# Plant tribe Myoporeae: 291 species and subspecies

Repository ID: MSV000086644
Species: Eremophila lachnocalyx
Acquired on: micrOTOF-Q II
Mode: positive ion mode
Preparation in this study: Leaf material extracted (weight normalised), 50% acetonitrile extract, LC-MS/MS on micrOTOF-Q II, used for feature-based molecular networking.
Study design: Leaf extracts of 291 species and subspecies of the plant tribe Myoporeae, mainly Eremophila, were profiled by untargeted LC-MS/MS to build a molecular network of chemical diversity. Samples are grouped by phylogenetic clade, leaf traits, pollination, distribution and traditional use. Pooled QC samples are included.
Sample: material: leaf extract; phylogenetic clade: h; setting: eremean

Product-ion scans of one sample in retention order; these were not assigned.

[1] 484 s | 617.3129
[309.168,100]; [291.158,63]; [273.148,29]; [310.172,17]; [231.137,15]; [292.162,12]; [245.153,12]; [249.147,8]; [227.144,6]; [263.163,6]; [274.152,5]; [246.154,3]; [213.127,3]; [255.137,3]

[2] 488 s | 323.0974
[177.052,100]; [145.029,50]; [227.141,26]; [213.128,17]; [231.139,11]; [178.058,11]; [245.161,9]; [143.088,8]; [185.091,8]; [117.040,7]; [203.139,7]; [163.038,7]; [273.145,6]; [105.070,6]

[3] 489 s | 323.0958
[177.054,100]; [145.029,37]; [213.134,12]; [245.154,12]; [117.031,10]; [227.144,10]; [121.062,9]; [149.056,8]; [231.146,7]; [243.141,7]; [178.060,7]; [115.077,5]; [147.082,5]; [163.045,5]

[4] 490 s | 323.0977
[177.054,100]; [145.029,25]; [227.138,11]; [163.041,11]; [178.056,9]; [117.032,8]; [147.083,8]; [149.062,8]; [213.127,7]; [227.171,7]; [121.063,6]; [245.148,6]; [209.125,4]; [167.080,4]

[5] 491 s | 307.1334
[213.128,100]; [227.145,72]; [245.151,42]; [121.065,41]; [185.134,31]; [147.081,28]; [171.080,28]; [199.151,28]; [187.110,25]; [231.140,22]; [185.096,20]; [157.100,17]; [135.084,17]; [143.085,17]

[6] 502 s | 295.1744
[147.079,100]; [121.064,43]; [85.064,42]; [105.070,30]; [161.095,24]; [131.085,23]; [143.084,21]; [229.168,20]; [211.149,19]; [230.160,18]; [213.161,18]; [133.099,17]; [159.113,17]; [81.068,16]

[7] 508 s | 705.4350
[335.223,100]; [317.210,65]; [336.226,26]; [275.202,18]; [318.213,14]; [299.199,11]; [271.205,8]; [257.198,8]; [318.257,8]; [353.231,8]; [289.215,7]; [276.209,5]; [245.161,4]; [272.224,3]

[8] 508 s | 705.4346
[335.220,100]; [317.211,66]; [336.222,25]; [275.197,18]; [318.215,12]; [257.184,11]; [353.226,9]; [271.210,7]; [299.206,6]; [272.199,4]; [354.227,4]; [289.221,3]; [319.224,3]; [337.229,2]

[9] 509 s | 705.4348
[335.221,100]; [317.212,55]; [336.224,25]; [275.202,19]; [318.215,11]; [257.186,9]; [353.231,8]; [299.199,7]; [289.216,7]; [271.205,5]; [245.151,4]; [337.224,3]; [276.209,3]; [273.222,2]

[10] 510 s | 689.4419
[335.221,100]; [317.212,57]; [301.215,49]; [336.227,29]; [273.218,21]; [319.220,21]; [275.200,18]; [302.214,17]; [318.211,16]; [289.207,13]; [299.202,12]; [337.243,11]; [353.226,10]; [291.233,10]

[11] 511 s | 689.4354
[335.221,100]; [317.211,56]; [301.216,36]; [273.220,22]; [336.228,20]; [275.200,18]; [319.227,16]; [353.232,15]; [318.218,15]; [302.223,13]; [255.205,12]; [299.201,11]; [271.218,11]; [177.055,10]

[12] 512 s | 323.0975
[177.055,100]; [145.027,23]; [178.059,13]; [117.030,8]; [89.040,7]; [83.046,4]; [146.029,3]; [145.094,3]; [191.058,2]; [179.056,2]; [201.156,2]; [260.086,2]
